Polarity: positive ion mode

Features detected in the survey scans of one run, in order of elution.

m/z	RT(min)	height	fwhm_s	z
186.958	18.76	4.0e1	9	-
262.858	18.76	9.4e0	8	-
236.932	18.76	6.1e0	2	-
155.968	18.76	4.1e0	3	-
142.958	18.77	2.5e1	4	-
246.868	18.78	1.7e1	2	-
102.015	18.78	9.1e0	5	-
149.957	18.78	7.1e0	5	-
139.962	18.79	3.1e1	4	-
363.793	18.81	1.0e1	7	-
182.956	18.81	7.1e0	5	-
130.970	18.81	4.2e1	6	-
406.799	18.82	4.1e0	4	-
143.959	18.83	4.3e1	21	-
163.104	18.86	9.1e0	5	-
130.967	18.87	3.8e1	23	-
156.969	18.87	1.1e1	7	-
241.883	18.87	1.2e1	5	-
135.946	18.89	2.6e1	11	-
107.953	18.89	1.9e1	21	-
114.972	18.89	1.6e1	7	-
119.937	18.89	4.1e0	5	-
186.961	18.90	3.8e1	7	-
263.872	18.91	1.3e1	3	-
258.890	18.92	3.2e1	4	-
144.951	18.92	4.1e0	5	-
131.963	18.92	5.2e0	5	-
513.810	18.93	4.1e0	5	-
159.971	18.94	2.0e1	15	-
142.959	18.95	2.4e1	5	-
118.945	18.97	4.2e1	4	-
114.969	18.99	1.2e1	7	-
137.965	18.99	7.1e0	7	-
103.963	19.00	6.1e0	4	-
247.859	19.00	5.1e0	8	-
163.939	19.01	1.8e1	12	-
100.933	19.01	1.5e1	8	-
158.003	19.01	7.1e0	4	-
137.969	19.01	7.1e0	3	-
186.958	19.03	3.2e1	5	-
263.867	19.04	1.7e1	4	-
143.959	19.05	3.5e1	4	-
146.941	19.05	2.6e1	15	-
107.950	19.05	2.3e1	9	-
106.998	19.06	5.1e0	3	-
408.792	19.08	1.1e1	4	-
143.963	19.09	2.8e1	3	-
133.946	19.09	4.1e0	4	-
111.030	19.09	4.1e0	3	-
114.975	19.10	1.1e1	5	-
159.966	19.11	1.4e1	5	-
143.960	19.12	3.3e1	9	-
147.061	19.12	5.1e0	2	-
186.960	19.13	3.1e1	7	-
100.936	19.13	9.4e0	5	-
129.952	19.13	6.0e0	5	-
179.074	19.14	6.1e0	5	-
142.962	19.15	2.3e1	9	-
408.786	19.15	1.3e1	7	-
236.944	19.16	5.1e0	7	-
117.936	19.18	3.7e1	30	-
195.915	19.18	9.1e0	3	-
111.964	19.18	4.1e0	5	-
275.894	19.19	4.1e0	4	-
156.969	19.20	9.9e0	4	-
115.973	19.20	4.1e0	5	-
117.938	19.20	3.7e1	12	-
118.947	19.21	4.2e1	7	-
146.937	19.21	1.9e1	4	-
363.780	19.21	4.1e0	5	-
135.948	19.23	2.8e1	15	-
139.966	19.24	1.6e1	6	-
186.959	19.26	2.4e1	4	-
258.886	19.26	1.7e1	8	-
101.969	19.26	7.1e0	5	-
126.959	19.26	4.1e0	8	-
159.963	19.29	1.2e1	5	-
116.954	19.29	7.0e0	4	-
114.073	19.30	5.1e0	4	-
106.987	19.31	4.1e0	5	-
193.919	19.31	4.1e0	4	-
118.946	19.31	3.3e1	4	-
182.964	19.31	7.1e0	6	-
470.816	19.31	4.1e0	5	-
142.968	19.35	1.8e1	7	-
146.940	19.35	1.8e1	4	-
146.935	19.36	1.5e1	4	-
408.783	19.36	5.1e0	3	-
143.958	19.37	3.3e1	8	-
276.905	19.37	5.1e0	4	-
118.942	19.39	3.3e1	3	-
275.897	19.39	6.1e0	6	-
100.932	19.40	1.2e1	4	-
154.973	19.41	7.9e0	5	-
297.101	19.46	7.1e0	2	-
